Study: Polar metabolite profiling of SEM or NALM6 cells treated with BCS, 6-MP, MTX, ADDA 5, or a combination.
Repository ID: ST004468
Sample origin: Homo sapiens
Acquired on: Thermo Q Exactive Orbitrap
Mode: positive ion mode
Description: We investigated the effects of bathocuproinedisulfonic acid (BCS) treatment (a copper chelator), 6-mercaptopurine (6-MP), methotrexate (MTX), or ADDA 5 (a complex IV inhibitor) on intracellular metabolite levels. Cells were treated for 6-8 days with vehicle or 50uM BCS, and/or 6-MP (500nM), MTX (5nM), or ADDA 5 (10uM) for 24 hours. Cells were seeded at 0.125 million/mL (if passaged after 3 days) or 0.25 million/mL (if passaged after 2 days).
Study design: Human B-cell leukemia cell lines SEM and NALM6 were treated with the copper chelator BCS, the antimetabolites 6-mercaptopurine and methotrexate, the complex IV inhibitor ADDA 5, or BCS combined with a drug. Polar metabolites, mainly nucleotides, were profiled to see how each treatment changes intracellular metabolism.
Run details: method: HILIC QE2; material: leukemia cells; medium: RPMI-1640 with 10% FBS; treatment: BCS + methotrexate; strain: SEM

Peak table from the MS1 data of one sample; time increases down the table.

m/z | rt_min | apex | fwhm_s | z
296.097 | 9.49 | 8.4e5 | 10 | -
537.041 | 9.49 | 8.3e5 | 16 | 1
87.044 | 9.49 | 8.1e5 | 10 | -
364.098 | 9.49 | 7.6e5 | 10 | -
155.045 | 9.49 | 6.2e5 | 10 | -
204.044 | 9.49 | 5.8e5 | 16 | -
134.045 | 9.49 | 5.6e5 | 6 | -
160.060 | 9.49 | 5.6e5 | 18 | -
316.065 | 9.49 | 5.4e5 | 16 | -
340.087 | 9.49 | 5.1e5 | 16 | -
323.108 | 9.49 | 5.0e5 | 25 | -
301.052 | 9.49 | 4.9e5 | 6 | -
385.069 | 9.49 | 4.3e5 | 9 | -
350.119 | 9.49 | 3.8e5 | 25 | -
301.066 | 9.49 | 3.4e5 | 12 | -
234.097 | 9.49 | 3.4e5 | 18 | -
164.055 | 9.49 | 3.4e5 | 15 | -
366.102 | 9.49 | 3.0e5 | 13 | -
365.118 | 9.49 | 3.0e5 | 29 | -
262.103 | 9.49 | 2.9e5 | 20 | -
101.060 | 9.49 | 2.9e5 | 18 | -
171.029 | 9.49 | 2.9e5 | 9 | -
100.076 | 9.49 | 2.8e5 | 12 | -
190.082 | 9.49 | 2.6e5 | 28 | -
222.097 | 9.49 | 2.5e5 | 16 | -
279.090 | 9.49 | 2.5e5 | 19 | -
312.092 | 9.49 | 2.5e5 | 20 | -
434.093 | 9.49 | 2.5e5 | 19 | -
216.050 | 9.49 | 2.4e5 | 13 | -
124.063 | 9.49 | 2.4e5 | 22 | -
227.103 | 9.49 | 2.4e5 | 19 | -
189.051 | 9.49 | 2.3e5 | 18 | -
345.092 | 9.49 | 2.3e5 | 31 | -
423.124 | 9.49 | 2.3e5 | 16 | -
363.103 | 9.49 | 2.2e5 | 22 | -
125.076 | 9.49 | 2.1e5 | 9 | -
261.060 | 9.49 | 2.1e5 | 7 | -
342.102 | 9.49 | 2.1e5 | 10 | -
331.113 | 9.49 | 2.1e5 | 20 | -
406.097 | 9.49 | 2.0e5 | 16 | -
309.092 | 9.49 | 1.9e5 | 7 | -
348.092 | 9.49 | 1.9e5 | 20 | -
145.061 | 9.49 | 1.9e5 | 10 | -
146.980 | 9.49 | 1.7e5 | 20 | -
124.039 | 9.49 | 1.7e5 | 25 | -
419.093 | 9.49 | 1.6e5 | 7 | -
286.103 | 9.49 | 1.6e5 | 15 | -
274.103 | 9.51 | 1.6e6 | 20 | -
290.098 | 9.51 | 1.5e6 | 12 | -
178.071 | 9.51 | 1.2e6 | 10 | -
339.103 | 9.51 | 1.2e6 | 16 | -
172.060 | 9.51 | 9.0e5 | 12 | -
86.060 | 9.51 | 7.8e5 | 12 | -
386.119 | 9.51 | 5.5e5 | 15 | -
206.066 | 9.51 | 5.4e5 | 13 | -
324.092 | 9.51 | 5.3e5 | 18 | -
308.097 | 9.51 | 4.4e5 | 20 | -
249.071 | 9.51 | 3.7e5 | 9 | -
127.039 | 9.51 | 3.7e5 | 26 | -
213.048 | 9.51 | 3.6e5 | 9 | -
345.043 | 9.51 | 3.5e5 | 6 | -
413.064 | 9.51 | 3.3e5 | 10 | -
246.108 | 9.51 | 3.1e5 | 23 | -
317.097 | 9.51 | 2.8e5 | 15 | -
189.087 | 9.51 | 2.8e5 | 13 | -
319.064 | 9.51 | 2.6e5 | 19 | -
261.071 | 9.51 | 2.3e5 | 20 | -
347.107 | 9.51 | 2.0e5 | 18 | -
174.076 | 9.51 | 1.8e5 | 13 | -
269.076 | 9.51 | 1.8e5 | 10 | -
187.024 | 9.51 | 1.8e5 | 7 | -
323.118 | 9.51 | 1.8e5 | 12 | -
323.060 | 9.51 | 1.7e5 | 13 | -
375.091 | 9.51 | 1.7e5 | 20 | -
126.019 | 9.51 | 1.7e5 | 13 | -
302.098 | 9.53 | 1.0e6 | 16 | -
136.063 | 9.53 | 4.6e5 | 7 | -
315.081 | 9.53 | 4.5e5 | 20 | -
346.113 | 9.53 | 3.4e5 | 18 | -
281.061 | 9.53 | 3.3e5 | 23 | -
360.092 | 9.53 | 2.1e5 | 15 | -
175.071 | 9.53 | 2.1e5 | 7 | -
343.113 | 9.53 | 2.1e5 | 15 | -
155.034 | 9.53 | 2.0e5 | 12 | -
212.055 | 9.53 | 1.9e5 | 25 | -
508.110 | 9.56 | 5.6e5 | 6 | -
232.093 | 9.56 | 4.5e5 | 15 | -
203.114 | 9.56 | 3.2e5 | 13 | -
369.053 | 9.56 | 2.6e5 | 7 | -
166.097 | 9.56 | 1.8e5 | 25 | -
346.063 | 9.56 | 1.7e5 | 12 | -
148.065 | 9.58 | 1.2e6 | 16 | -
241.082 | 9.58 | 1.1e6 | 13 | -
355.067 | 9.58 | 8.4e5 | 10 | -
338.119 | 9.58 | 8.0e5 | 10 | -
80.049 | 9.58 | 2.3e5 | 15 | -
509.161 | 9.58 | 2.2e5 | 7 | -
275.106 | 9.58 | 1.9e5 | 10 | -
420.318 | 9.58 | 1.8e5 | 44 | -
148.066 | 9.61 | 1.3e6 | 16 | -
130.046 | 9.61 | 6.1e5 | 7 | -
148.048 | 9.61 | 2.7e5 | 6 | -
122.071 | 9.61 | 2.3e5 | 39 | -
198.051 | 9.63 | 7.8e5 | 12 | -
384.114 | 9.63 | 1.9e5 | 18 | -
132.057 | 9.63 | 1.7e5 | 18 | -
136.064 | 9.66 | 1.2e6 | 12 | -
131.034 | 9.66 | 1.0e6 | 16 | -
96.044 | 9.66 | 9.8e5 | 19 | -
130.045 | 9.66 | 9.7e5 | 12 | -
76.039 | 9.66 | 9.1e5 | 13 | -
85.028 | 9.66 | 7.6e5 | 15 | -
86.096 | 9.66 | 6.3e5 | 6 | -
126.055 | 9.66 | 4.6e5 | 13 | -
388.134 | 9.66 | 3.0e5 | 38 | -
547.152 | 9.66 | 2.8e5 | 9 | -
97.028 | 9.66 | 2.3e5 | 34 | -
107.065 | 9.66 | 2.3e5 | 13 | -
242.085 | 9.66 | 1.7e5 | 7 | -
130.059 | 9.66 | 1.6e5 | 10 | -
80.973 | 9.68 | 3.3e5 | 10 | -
538.135 | 9.68 | 3.1e5 | 13 | -
222.029 | 9.68 | 2.9e5 | 15 | -
89.055 | 9.68 | 2.6e5 | 13 | -
131.056 | 9.68 | 2.0e5 | 15 | -
133.079 | 9.68 | 1.9e5 | 53 | -
184.084 | 9.70 | 1.6e6 | 28 | -
216.063 | 9.70 | 1.1e6 | 9 | -
110.057 | 9.70 | 7.2e5 | 16 | -
184.092 | 9.70 | 7.1e5 | 10 | -
71.073 | 9.70 | 4.1e5 | 9 | -
187.081 | 9.70 | 3.4e5 | 20 | -
150.076 | 9.70 | 2.5e5 | 9 | -
194.085 | 9.70 | 2.1e5 | 81 | -
148.045 | 9.70 | 2.0e5 | 12 | -
109.076 | 9.70 | 1.8e5 | 10 | -
148.056 | 9.73 | 1.2e6 | 16 | -
156.042 | 9.73 | 3.1e5 | 16 | -
604.060 | 9.73 | 2.6e5 | 10 | -
240.108 | 9.73 | 2.1e5 | 10 | -
389.120 | 9.75 | 8.1e5 | 10 | -
427.106 | 9.75 | 4.1e5 | 12 | -
395.161 | 9.75 | 3.7e5 | 13 | -
124.087 | 9.75 | 2.5e5 | 32 | -
516.152 | 9.75 | 2.4e5 | 18 | -
115.039 | 9.75 | 2.0e5 | 23 | -
98.984 | 9.78 | 1.6e6 | 12 | -
86.096 | 9.78 | 1.0e6 | 15 | -
166.026 | 9.78 | 3.7e5 | 19 | -
174.128 | 9.78 | 3.4e5 | 91 | -
306.263 | 9.78 | 2.4e5 | 107 | -
550.205 | 9.78 | 2.2e5 | 6 | -
172.072 | 9.78 | 2.1e5 | 37 | -
242.126 | 9.78 | 2.0e5 | 10 | -
147.080 | 9.78 | 1.9e5 | 18 | -
460.203 | 9.78 | 1.6e5 | 37 | -
90.055 | 9.78 | 1.6e5 | 23 | -
184.007 | 9.80 | 7.0e5 | 22 | -
166.063 | 9.80 | 5.9e5 | 29 | -
237.108 | 9.80 | 5.5e5 | 25 | -
298.096 | 9.80 | 4.5e5 | 18 | -
222.097 | 9.80 | 2.3e5 | 18 | -
275.076 | 9.80 | 1.9e5 | 10 | -
220.082 | 9.83 | 1.1e6 | 15 | -
184.035 | 9.83 | 1.9e5 | 15 | -
332.061 | 9.83 | 1.8e5 | 9 | -
710.116 | 9.85 | 5.4e5 | 9 | -
584.145 | 9.85 | 2.2e5 | 31 | -
174.076 | 9.85 | 2.1e5 | 15 | -
517.130 | 9.85 | 1.5e5 | 12 | -
311.051 | 9.88 | 6.0e5 | 16 | 1
691.137 | 9.88 | 4.9e5 | 12 | -
80.973 | 9.88 | 3.3e5 | 9 | -
214.119 | 9.88 | 3.2e5 | 38 | -
351.075 | 9.88 | 3.1e5 | 16 | -
660.146 | 9.88 | 3.0e5 | 25 | -
159.076 | 9.88 | 2.9e5 | 13 | -
279.159 | 9.88 | 2.6e5 | 587 | -
345.105 | 9.88 | 2.3e5 | 12 | -
130.159 | 9.88 | 2.2e5 | 39 | -
139.055 | 9.90 | 9.1e5 | 12 | -
256.093 | 9.90 | 7.9e5 | 34 | -
414.005 | 9.90 | 4.8e5 | 628 | -
116.034 | 9.90 | 3.1e5 | 13 | -
92.046 | 9.90 | 2.4e5 | 12 | -
227.066 | 9.90 | 1.9e5 | 23 | -
322.124 | 9.90 | 1.5e5 | 18 | -
376.098 | 9.92 | 1.1e6 | 18 | 1
310.113 | 9.92 | 6.4e5 | 12 | -
340.988 | 9.92 | 3.1e5 | 12 | -
454.118 | 9.92 | 3.0e5 | 23 | -
90.091 | 9.92 | 1.8e5 | 26 | -
199.144 | 9.92 | 1.7e5 | 25 | -
306.075 | 9.95 | 1.7e6 | 15 | 1
527.052 | 9.95 | 1.6e6 | 16 | 1
437.092 | 9.95 | 5.3e5 | 23 | -
376.026 | 9.95 | 5.2e5 | 13 | -
272.999 | 9.95 | 4.6e5 | 10 | -
560.078 | 9.95 | 4.4e5 | 15 | -
428.093 | 9.95 | 3.9e5 | 19 | -
